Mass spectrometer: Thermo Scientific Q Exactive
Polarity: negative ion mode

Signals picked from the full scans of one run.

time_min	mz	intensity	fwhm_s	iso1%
4.24	174.056	1.2e7	7	11
4.24	157.123	6.9e6	6	10
4.24	218.046	6.4e6	7	10
4.24	130.066	3.5e6	7	3
4.24	169.098	2.7e6	7	9
4.24	135.045	2.4e6	10	9
4.24	142.087	2.0e6	7	8
4.24	146.061	1.9e6	7	9
4.24	333.091	1.0e6	6	14
4.24	217.062	1.0e6	7	10
4.24	148.040	7.6e5	140	-
4.24	89.024	7.3e5	20	-
4.24	149.060	7.1e5	6	-
4.24	136.040	6.2e5	7	6
4.24	115.040	5.7e5	13	-
4.24	146.024	4.7e5	129	11
4.24	87.009	4.7e5	9	-
4.26	121.029	7.4e6	7	8
4.26	172.040	3.0e6	6	10
4.26	143.107	2.7e6	6	9
4.26	171.056	1.2e6	17	7
4.26	254.022	6.2e5	6	-
4.26	116.050	6.2e5	7	7
4.26	229.044	5.4e5	6	-
4.26	235.181	4.5e5	6	-
4.29	241.073	5.5e6	6	12
4.29	219.077	1.6e6	6	11
4.29	115.076	1.3e6	7	6
4.29	145.040	1.2e6	6	9
4.29	101.061	9.4e5	16	5
4.29	182.046	9.4e5	6	-
4.29	129.092	9.0e5	6	6
4.29	152.035	8.4e5	7	-
4.29	265.075	6.7e5	7	10
4.29	267.090	4.6e5	7	10
4.29	279.098	4.5e5	6	-
4.29	164.035	4.4e5	7	-
4.31	95.025	8.2e6	6	5
4.31	247.120	5.5e5	6	-
4.34	114.936	1.3e6	136	-
4.34	116.934	5.7e5	137	-
4.53	121.040	2.7e6	9	6
4.56	119.017	2.2e6	94	-
4.56	76.970	8.4e5	91	-
4.58	172.958	9.2e5	68	-
4.58	216.078	6.7e5	44	11
4.58	172.088	6.5e5	46	11
4.58	154.947	4.6e5	69	-
4.83	135.045	5.4e5	22	-
4.98	179.038	5.2e5	115	-
5.10	135.045	5.8e5	19	-
5.17	158.046	6.7e5	13	8
5.32	135.045	6.0e5	71	-
5.44	73.029	7.9e5	168	-
5.44	141.017	6.5e5	95	-
5.52	208.934	6.9e5	19	-
5.59	345.087	5.2e5	53	-
5.67	134.894	5.5e5	18	-
6.53	168.066	2.3e7	35	9
6.53	204.043	5.1e6	35	9
6.53	122.061	7.6e5	35	8
6.55	150.056	6.7e6	36	8
6.55	166.051	1.7e6	37	9
6.55	138.056	1.1e6	36	8
6.70	293.176	2.6e6	40	20
6.70	329.152	6.6e5	40	-
6.72	243.081	5.3e5	100	-
6.77	136.052	8.5e5	49	-
6.77	90.019	6.2e5	46	-
6.79	118.041	9.0e5	48	-
6.82	183.060	1.1e6	48	-
6.82	154.062	5.3e5	48	-
7.03	165.078	6.6e5	16	8
7.06	201.055	8.1e5	17	7
7.13	123.902	2.6e6	55	-
7.15	132.868	1.1e6	22	-
7.15	125.900	9.1e5	65	-
7.15	134.865	5.8e5	30	-
7.34	407.989	6.2e5	29	-
7.37	464.986	7.3e5	30	33
7.39	409.986	8.5e5	29	-
7.39	382.486	6.6e5	30	-
7.39	460.992	6.2e5	32	-
7.42	246.982	9.8e5	32	-
7.42	199.970	8.2e5	34	-
7.46	248.979	1.6e6	32	-
7.46	327.486	8.3e5	30	-
7.46	91.967	6.2e5	30	-
7.46	463.988	6.0e5	29	-
7.46	694.667	4.7e5	29	15
7.46	381.487	4.4e5	29	-
7.49	89.969	3.6e6	30	-
7.49	328.484	1.6e6	30	-
7.49	125.946	1.6e6	30	-
7.49	330.481	1.5e6	32	-
7.49	250.976	1.1e6	32	-
7.49	108.920	9.9e5	30	-
7.49	331.480	8.8e5	30	-
7.49	299.986	8.4e5	30	-
7.49	498.324	5.9e5	29	-
